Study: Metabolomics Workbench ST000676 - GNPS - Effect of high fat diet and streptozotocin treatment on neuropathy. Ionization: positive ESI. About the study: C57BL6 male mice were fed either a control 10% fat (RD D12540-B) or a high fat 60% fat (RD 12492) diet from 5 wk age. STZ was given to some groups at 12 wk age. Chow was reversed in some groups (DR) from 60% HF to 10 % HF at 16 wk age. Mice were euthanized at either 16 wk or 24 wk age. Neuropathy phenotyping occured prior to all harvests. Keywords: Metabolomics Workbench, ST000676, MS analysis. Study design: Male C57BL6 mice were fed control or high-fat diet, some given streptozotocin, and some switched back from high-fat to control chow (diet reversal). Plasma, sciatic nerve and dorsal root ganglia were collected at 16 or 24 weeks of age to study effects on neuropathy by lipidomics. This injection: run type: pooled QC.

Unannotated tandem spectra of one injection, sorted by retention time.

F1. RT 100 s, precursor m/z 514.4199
VERY STRONG (> 50 %): m/z 514.4211
STRONG (15–50 %): m/z 329.2056
MEDIUM (4–15 %): m/z 327.2036 328.2042 497.3982
WEAK (≤ 4 %): m/z 89.0601 90.0662 133.0860 134.0924 135.0905 177.1105 178.1146 179.1192 223.1448 239.1517 265.1631 285.1847 414.7624 443.3804 461.3842 461.4101 479.4048 496.3924 497.4330 512.7612 512.7867 512.8283

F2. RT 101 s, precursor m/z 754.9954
VERY STRONG (> 50 %): m/z 496.3383 518.3203
STRONG (15–50 %): m/z 459.2475 754.9874
MEDIUM (4–15 %): m/z 184.0732 478.3266
WEAK (≤ 4 %): m/z 104.1087 497.3417 519.3242

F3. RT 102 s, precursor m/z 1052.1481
VERY STRONG (> 50 %): m/z 1052.1536
STRONG (15–50 %): m/z 518.3210
MEDIUM (4–15 %): m/z 459.2661 496.3261 519.3272 599.4281 992.6135 993.6713 1013.6461 1013.7109 1022.1171 1022.1469
WEAK (≤ 4 %): m/z 104.1096 459.2343 460.2496 460.2738 496.3603 518.3516 519.3167 519.3372 534.2932 535.2827 762.9831 970.5549 1014.6310 1021.6398 1022.1970 1022.6325

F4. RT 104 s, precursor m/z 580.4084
VERY STRONG (> 50 %): m/z 522.3547
STRONG (15–50 %): m/z 580.4066
MEDIUM (4–15 %): m/z 184.0737 504.3483

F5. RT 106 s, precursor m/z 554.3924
VERY STRONG (> 50 %): m/z 496.3404
MEDIUM (4–15 %): m/z 184.0735 478.3292 554.3942
WEAK (≤ 4 %): m/z 104.1076

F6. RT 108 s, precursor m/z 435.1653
VERY STRONG (> 50 %): m/z 435.1716
STRONG (15–50 %): m/z 183.0383 229.0039
MEDIUM (4–15 %): m/z 117.0081 147.0191 165.0308 379.1106
WEAK (≤ 4 %): m/z 159.0172 379.0924 399.3314

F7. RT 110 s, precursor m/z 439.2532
VERY STRONG (> 50 %): m/z 319.1965 439.2493
STRONG (15–50 %): m/z 379.2210
MEDIUM (4–15 %): m/z 107.0877 133.0641 135.0795 159.1119 161.1351 207.0992 263.1301 305.1760 320.1890
WEAK (≤ 4 %): m/z 119.0823 133.0934 149.0918 157.1051 379.2454 379.2687 404.3195

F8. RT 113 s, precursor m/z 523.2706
VERY STRONG (> 50 %): m/z 184.0728 505.3492
STRONG (15–50 %): m/z 104.1082 185.0763
MEDIUM (4–15 %): m/z 105.1103 125.0002 340.2915 521.6990 523.2673
WEAK (≤ 4 %): m/z 86.0974 258.1109 504.3480

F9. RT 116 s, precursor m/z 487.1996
VERY STRONG (> 50 %): m/z 487.2039
MEDIUM (4–15 %): m/z 219.0557 353.1335
WEAK (≤ 4 %): m/z 345.2140 443.3152

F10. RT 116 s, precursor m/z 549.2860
VERY STRONG (> 50 %): m/z 549.2939
STRONG (15–50 %): m/z 532.2802
MEDIUM (4–15 %): m/z 59.0628 490.2448
WEAK (≤ 4 %): m/z 104.1070 119.0856 120.0907 184.0736 229.0086 235.1428 263.1247 264.1342 307.1123 308.1188 398.2025 435.1613 437.1909 489.2411 489.2558 531.2812 531.3760 547.5534

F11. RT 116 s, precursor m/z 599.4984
VERY STRONG (> 50 %): m/z 319.1959 599.4927
MEDIUM (4–15 %): m/z 59.0629 337.2036 526.3005
WEAK (≤ 4 %): m/z 104.1073 179.1081 219.1775 470.2213 481.3654 526.2706

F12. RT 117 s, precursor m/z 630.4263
VERY STRONG (> 50 %): m/z 572.3676
STRONG (15–50 %): m/z 119.0875 531.2769 532.3328 548.2990 548.3210 613.3141
MEDIUM (4–15 %): m/z 133.0676 139.1166 184.0704 243.2200 263.1293 279.2352 281.2488 297.2486 345.1799 353.1844 447.3152 463.2215 473.2738 479.2310 479.2528 527.2079 570.2885 571.2960 613.4869 613.5067
WEAK (≤ 4 %): m/z 104.1030 104.1112 177.0806 184.0641 345.1635 527.2285 531.3018 545.3297 595.4987

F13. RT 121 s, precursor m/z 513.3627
VERY STRONG (> 50 %): m/z 457.1525 513.3643
MEDIUM (4–15 %): m/z 184.0741 185.0778 186.0780
WEAK (≤ 4 %): m/z 104.1057 187.0813 330.3039 393.1891 432.3915 460.3907 478.3955 495.3411 495.3593 496.3876 510.3531

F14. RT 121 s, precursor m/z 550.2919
VERY STRONG (> 50 %): m/z 533.2826
STRONG (15–50 %): m/z 119.0859 491.2410
MEDIUM (4–15 %): m/z 104.1061 120.0887 133.0637 184.0719 264.1310 399.2148 490.2377 532.2769
WEAK (≤ 4 %): m/z 59.0635 121.0891 134.0720 237.1626 263.1219 265.1393 377.0934 395.1891 398.2007 433.1471

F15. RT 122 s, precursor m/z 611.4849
VERY STRONG (> 50 %): m/z 576.4680 611.4866
STRONG (15–50 %): m/z 510.3612 549.3068 558.4620 594.4642 594.4938
MEDIUM (4–15 %): m/z 104.1048 277.2341 279.2288 280.2265 295.2268 296.2325 320.2747 389.3312 434.3542 494.3670 524.3414 540.4427 575.4727 593.3776
WEAK (≤ 4 %): m/z 59.0638 103.0832 184.0702 278.2149 279.2517 280.2503 348.2962 389.3551 593.4712 594.5145

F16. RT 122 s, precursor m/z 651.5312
VERY STRONG (> 50 %): m/z 651.5256
STRONG (15–50 %): m/z 219.1746 595.2550
MEDIUM (4–15 %): m/z 59.0626 163.1178 184.0701 510.3629 533.3337 539.2087 569.2341 569.2483 569.2587 577.3134 591.2944 634.3935
WEAK (≤ 4 %): m/z 119.0254 159.1168 163.1052 185.0786 321.0270 483.1342 512.3301 539.1871 539.1989 544.3336

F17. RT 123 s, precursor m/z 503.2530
VERY STRONG (> 50 %): m/z 447.1905 503.2592
STRONG (15–50 %): m/z 313.1176
MEDIUM (4–15 %): m/z 129.0798 133.0652 171.1182 175.0163 227.0447 283.1022 313.1409 444.2580 501.7315
WEAK (≤ 4 %): m/z 83.0485 83.0531 104.1059 135.0795 257.0551 257.0642 443.2433 443.2641 444.2303

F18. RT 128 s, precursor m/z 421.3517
VERY STRONG (> 50 %): m/z 239.1456
STRONG (15–50 %): m/z 231.0139 320.2056
MEDIUM (4–15 %): m/z 89.0577 133.0846 133.0943 279.2199 361.2161
WEAK (≤ 4 %): m/z 177.1169

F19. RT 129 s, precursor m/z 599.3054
VERY STRONG (> 50 %): m/z 531.2773 599.3082
STRONG (15–50 %): m/z 111.0902
MEDIUM (4–15 %): m/z 119.0932 219.1770 263.1414 470.2350 563.3622
WEAK (≤ 4 %): m/z 69.0470 119.0823 133.0609

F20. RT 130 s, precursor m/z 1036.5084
VERY STRONG (> 50 %): m/z 531.2742 548.3010 1036.5122
MEDIUM (4–15 %): m/z 397.2011
WEAK (≤ 4 %): m/z 119.0852 307.1183 411.1834

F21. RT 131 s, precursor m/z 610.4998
VERY STRONG (> 50 %): m/z 575.4734 593.4876
STRONG (15–50 %): m/z 277.2184 279.2335 557.4564 575.4553 610.5082
MEDIUM (4–15 %): m/z 171.0992 173.1286 259.2504 295.2284 297.2448 313.2393 315.2492 319.2623 389.3390 391.3601 403.3454 435.3526 539.4462 557.4847 593.3372
WEAK (≤ 4 %): m/z 205.1823 243.2090 261.2130 280.2448 281.2428 399.3419 403.3712 463.3761 469.2539 479.3621 490.3309 509.1890 511.4527 521.4294

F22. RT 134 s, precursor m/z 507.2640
VERY STRONG (> 50 %): m/z 490.2190
STRONG (15–50 %): m/z 377.0912 378.0952 434.1581
MEDIUM (4–15 %): m/z 147.0205 321.0306 322.0321 433.1605
WEAK (≤ 4 %): m/z 489.2077

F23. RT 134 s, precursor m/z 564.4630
VERY STRONG (> 50 %): m/z 505.2484 529.4318 547.4272
STRONG (15–50 %): m/z 340.2636 415.3130 506.3716 547.4600
MEDIUM (4–15 %): m/z 119.0829 162.9543 164.9590 221.1369 223.1722 279.1187 279.2282 281.2247 284.1845 397.3259 433.3200 433.3439 493.3920 493.4105 505.2257 511.4037 546.3344 547.2420 547.2739 547.2982
WEAK (≤ 4 %): m/z 131.0860 133.0747 379.2948 397.3104 415.3297 511.4234

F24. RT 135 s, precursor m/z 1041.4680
VERY STRONG (> 50 %): m/z 553.2557 1041.4587
MEDIUM (4–15 %): m/z 510.3506 511.3567
WEAK (≤ 4 %): m/z 554.2764 1039.7139

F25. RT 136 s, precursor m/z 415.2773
VERY STRONG (> 50 %): m/z 295.1955
STRONG (15–50 %): m/z 355.2163 415.2831
MEDIUM (4–15 %): m/z 119.0861 313.2066

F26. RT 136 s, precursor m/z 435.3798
VERY STRONG (> 50 %): m/z 59.0636 229.0044 377.1985
STRONG (15–50 %): m/z 121.1043 165.0285 261.0374 417.3333 417.3588
MEDIUM (4–15 %): m/z 133.0621 183.0416 315.2325

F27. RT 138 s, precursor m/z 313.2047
VERY STRONG (> 50 %): m/z 295.1953
STRONG (15–50 %): m/z 91.0544 149.0229
MEDIUM (4–15 %): m/z 205.0872

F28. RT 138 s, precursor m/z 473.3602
VERY STRONG (> 50 %): m/z 473.3562
STRONG (15–50 %): m/z 59.0628 295.1944
MEDIUM (4–15 %): m/z 353.1579 353.2385 413.2543 413.2787
WEAK (≤ 4 %): m/z 313.2083 353.2233 355.2067 355.2245 355.2453 377.1916 378.9062 413.2218 455.3941 471.7731

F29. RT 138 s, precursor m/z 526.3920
VERY STRONG (> 50 %): m/z 184.0731
STRONG (15–50 %): m/z 185.0755 186.0777
MEDIUM (4–15 %): m/z 125.0013 508.3700 509.1896
WEAK (≤ 4 %): m/z 327.2124

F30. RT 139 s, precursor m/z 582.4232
VERY STRONG (> 50 %): m/z 524.3697
STRONG (15–50 %): m/z 184.0730
WEAK (≤ 4 %): m/z 506.3626
